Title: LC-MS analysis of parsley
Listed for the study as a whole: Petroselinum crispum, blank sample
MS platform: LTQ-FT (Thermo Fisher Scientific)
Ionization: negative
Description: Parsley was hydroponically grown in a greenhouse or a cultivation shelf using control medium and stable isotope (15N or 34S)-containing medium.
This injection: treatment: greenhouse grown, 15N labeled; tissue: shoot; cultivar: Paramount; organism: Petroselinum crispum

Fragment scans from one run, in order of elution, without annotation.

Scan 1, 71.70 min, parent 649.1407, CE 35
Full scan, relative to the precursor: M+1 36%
630.530   43; 617.059   34; 613.504   21; 605.212   999; 602.417   22
587.464   26; 433.098   20

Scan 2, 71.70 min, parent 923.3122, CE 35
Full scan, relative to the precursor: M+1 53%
911.510   29; 907.162   999; 889.135   117; 887.178   23; 881.313   26
877.345   461; 874.973   29; 801.057   63; 795.195   22; 783.330   188
749.535   86; 748.815   275; 743.177   25; 737.551   29; 731.209   139
730.205   20; 729.153   312; 728.362   173; 726.979   111; 717.075   24
701.442   48; 685.889   41; 684.638   33; 611.314   21; 587.292   64
569.355   89; 568.256   105; 567.411   28; 544.118   86; 516.752   45
395.744   21; 372.300   20; 370.977   57; 342.010   24; 341.180   22
328.284   21

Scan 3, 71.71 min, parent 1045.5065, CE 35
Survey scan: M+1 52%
1028.333   113; 1027.314   476; 1009.626   72; 1000.822   116; 985.098   57
983.409   146; 981.064   404; 941.745   58; 939.407   57; 903.406   140
839.375   53; 806.798   57; 795.204   41; 721.506   85; 713.473   65
700.945   65; 616.183   120; 545.551   210; 309.162   999; 299.285   37

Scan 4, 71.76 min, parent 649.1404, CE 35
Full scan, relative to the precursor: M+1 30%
605.266   999; 602.793   21; 589.342   27; 587.987   35

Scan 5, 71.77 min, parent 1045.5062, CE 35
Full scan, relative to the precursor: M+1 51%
1035.625   181; 1027.264   759; 1009.415   65; 1001.418   65; 999.808   52
983.511   221; 980.838   449; 977.223   234; 960.990   252; 959.526   110
957.012   65; 922.942   70; 915.353   47; 831.482   186; 788.915   160
721.705   260; 637.546   91; 599.624   213; 533.388   115; 517.273   101
309.037   999

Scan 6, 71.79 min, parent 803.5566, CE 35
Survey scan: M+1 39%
785.445   29; 759.939   35; 757.559   35; 743.456   999; 553.466   35
279.237   26

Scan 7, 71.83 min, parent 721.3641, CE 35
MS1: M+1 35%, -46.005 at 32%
677.214   28; 675.198   999; 483.246   30; 415.332   27; 397.208   160
377.441   24

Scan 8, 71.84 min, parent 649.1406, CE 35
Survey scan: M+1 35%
630.939   32; 629.170   55; 613.465   28; 605.232   999; 595.604   21
575.149   22; 485.186   22

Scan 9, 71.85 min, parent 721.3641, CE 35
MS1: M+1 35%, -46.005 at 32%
704.476   87; 678.490   40; 677.128   47; 676.174   999; 675.396   315
653.302   45; 605.621   29; 583.407   62; 497.015   21; 485.442   44
482.833   25; 416.317   23; 415.466   45; 398.158   112; 397.097   130
392.156   40; 277.133   23; 269.115   26; 258.313   22

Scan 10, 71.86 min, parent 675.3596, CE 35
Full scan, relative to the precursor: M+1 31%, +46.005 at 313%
657.268   21; 415.282   456; 397.170   999; 305.120   64; 287.020   31
277.322   47; 253.054   23; 235.068   42

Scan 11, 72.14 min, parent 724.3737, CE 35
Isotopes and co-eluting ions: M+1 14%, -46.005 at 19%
706.094   52; 705.262   122; 703.591   40; 680.298   55; 678.246   999
676.707   67; 667.101   36; 592.002   20; 548.107   50; 506.898   40
501.390   20; 497.983   39; 490.239   29; 464.321   94; 445.964   59
416.238   67; 398.306   55; 392.330   39; 301.981   80; 273.778   50

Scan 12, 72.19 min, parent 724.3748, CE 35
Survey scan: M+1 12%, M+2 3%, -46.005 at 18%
706.388   123; 705.555   33; 704.291   52; 703.356   98; 680.453   91
678.246   999; 676.793   106; 676.080   311; 660.751   42; 636.267   40
593.722   113; 592.123   21; 589.730   31; 548.601   35; 529.424   28
519.946   93; 502.464   70; 486.166   38; 463.877   38; 405.055   45
399.300   80; 393.992   47; 393.287   42; 344.018   22; 283.349   37
277.322   61; 265.902   21; 258.227   33

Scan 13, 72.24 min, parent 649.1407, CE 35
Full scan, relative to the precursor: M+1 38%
617.404   21; 605.235   999; 603.277   26; 589.303   24; 563.122   21
526.218   20

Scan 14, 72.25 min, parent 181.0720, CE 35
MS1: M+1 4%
163.018   999; 161.014   73; 149.058   86; 143.033   112; 131.041   143
118.887   350; 115.040   33; 112.987   89; 100.990   386; 89.002   270
87.073   29; 85.051   43; 73.045   26; 71.034   51; 59.061   51

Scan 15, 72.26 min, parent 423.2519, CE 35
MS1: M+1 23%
255.263   999

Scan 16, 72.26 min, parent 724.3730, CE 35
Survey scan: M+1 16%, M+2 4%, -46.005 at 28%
706.519   205; 692.197   38; 678.294   999; 677.482   112; 676.562   28
673.403   101; 669.942   42; 666.450   33; 661.181   104; 652.319   59
639.911   143; 629.116   52; 626.172   130; 606.125   70; 583.409   76
564.148   24; 562.153   25; 512.884   50; 510.465   58; 487.509   36
442.131   79; 432.392   79; 415.382   33; 400.226   23; 399.143   128
398.247   80; 393.389   175; 386.168   36; 376.385   80; 335.724   64

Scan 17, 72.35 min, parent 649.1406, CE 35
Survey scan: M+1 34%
631.131   70; 605.244   999; 602.749   37; 588.276   29

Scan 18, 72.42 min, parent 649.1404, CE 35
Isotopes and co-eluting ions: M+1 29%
631.254   67; 617.174   25; 605.188   999; 397.251   23; 275.336   23

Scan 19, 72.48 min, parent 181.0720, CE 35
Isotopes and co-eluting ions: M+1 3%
163.082   999; 160.989   76; 148.974   104; 143.046   107; 130.919   140
118.891   339; 115.022   47; 112.938   103; 100.947   403; 89.009   249
87.013   20; 85.057   44; 73.014   24; 71.009   56; 59.020   47

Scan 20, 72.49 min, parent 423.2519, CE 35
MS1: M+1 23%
255.268   999

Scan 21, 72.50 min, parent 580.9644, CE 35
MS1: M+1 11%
572.123   95; 563.749   96; 562.565   47; 554.832   100; 537.096   69
536.191   83; 535.127   164; 534.165   84; 523.065   79; 515.160   36
505.153   44; 497.109   263; 492.788   49; 490.818   32; 479.573   57
445.821   60; 432.097   85; 400.424   49; 393.343   34; 381.038   558
375.024   37; 341.120   31; 331.105   999; 319.089   85; 297.264   34
286.080   83; 285.359   34; 281.977   71; 281.119   525; 268.851   207
263.921   32; 251.966   40; 249.900   39; 218.914   57; 203.925   65
168.986   50

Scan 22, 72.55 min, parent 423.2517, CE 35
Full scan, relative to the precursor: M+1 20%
255.213   999

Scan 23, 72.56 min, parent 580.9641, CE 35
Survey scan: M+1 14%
571.498   64; 563.391   294; 562.712   216; 551.466   33; 549.328   112
537.533   61; 536.232   49; 535.433   190; 527.409   31; 513.201   149
509.167   50; 496.299   52; 495.184   79; 493.438   61; 490.087   36
474.977   29; 448.471   47; 409.399   36; 404.406   31; 381.201   240
369.173   52; 363.290   35; 355.277   72; 337.378   91; 332.126   44
331.121   398; 327.924   24; 318.949   270; 286.959   31; 282.140   65
281.084   999; 269.003   117; 258.990   52; 227.170   52

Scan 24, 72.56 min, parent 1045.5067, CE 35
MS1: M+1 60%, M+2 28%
1041.553   50; 1027.165   686; 1014.127   117; 999.462   174; 983.838   67
981.044   456; 965.590   99; 909.452   95; 902.955   55; 719.597   46
499.675   170; 309.110   999; 308.137   109; 291.271   50

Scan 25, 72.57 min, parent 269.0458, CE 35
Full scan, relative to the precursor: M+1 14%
251.081   250; 227.144   220; 226.104   121; 225.205   999; 223.245   42
211.001   26; 201.073   289; 196.961   83; 185.239   29; 181.207   130
180.189   49; 158.900   37; 151.015   207; 149.012   321

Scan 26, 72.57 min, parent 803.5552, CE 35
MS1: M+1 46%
757.505   26; 743.517   999; 693.189   27; 553.381   23

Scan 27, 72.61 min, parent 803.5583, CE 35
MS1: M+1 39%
757.629   47; 743.458   999; 395.210   20

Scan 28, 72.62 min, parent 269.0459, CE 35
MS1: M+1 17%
251.268   210; 242.197   21; 241.040   65; 227.086   217; 225.953   48
225.094   999; 223.976   57; 223.069   68; 207.204   31; 201.065   353
197.080   131; 191.144   22; 184.997   21; 183.142   172; 181.165   147
179.089   21; 169.015   27; 161.099   32; 151.069   104; 150.063   28
149.019   276; 117.141   38

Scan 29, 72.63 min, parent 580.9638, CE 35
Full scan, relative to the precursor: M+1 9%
575.354   98; 566.468   98; 563.387   264; 562.647   227; 551.992   75
544.305   159; 537.332   69; 535.648   133; 534.234   90; 523.572   103
521.840   214; 519.741   48; 506.059   39; 498.795   42; 495.590   120
476.289   64; 461.789   79; 447.490   104; 443.255   41; 438.187   118
430.700   235; 402.281   45; 381.079   808; 371.961   48; 331.076   501
319.041   146; 307.248   48; 286.310   64; 281.065   999; 269.085   118
253.093   45; 236.877   54; 233.935   58; 231.054   101; 218.895   42
170.091   48

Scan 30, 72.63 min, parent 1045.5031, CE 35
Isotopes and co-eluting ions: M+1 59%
1027.624   22; 1012.725   51; 1009.546   47; 1008.581   116; 1001.022   37
980.868   132; 915.716   51; 849.570   54; 741.258   40; 643.982   79
309.194   999; 308.293   69
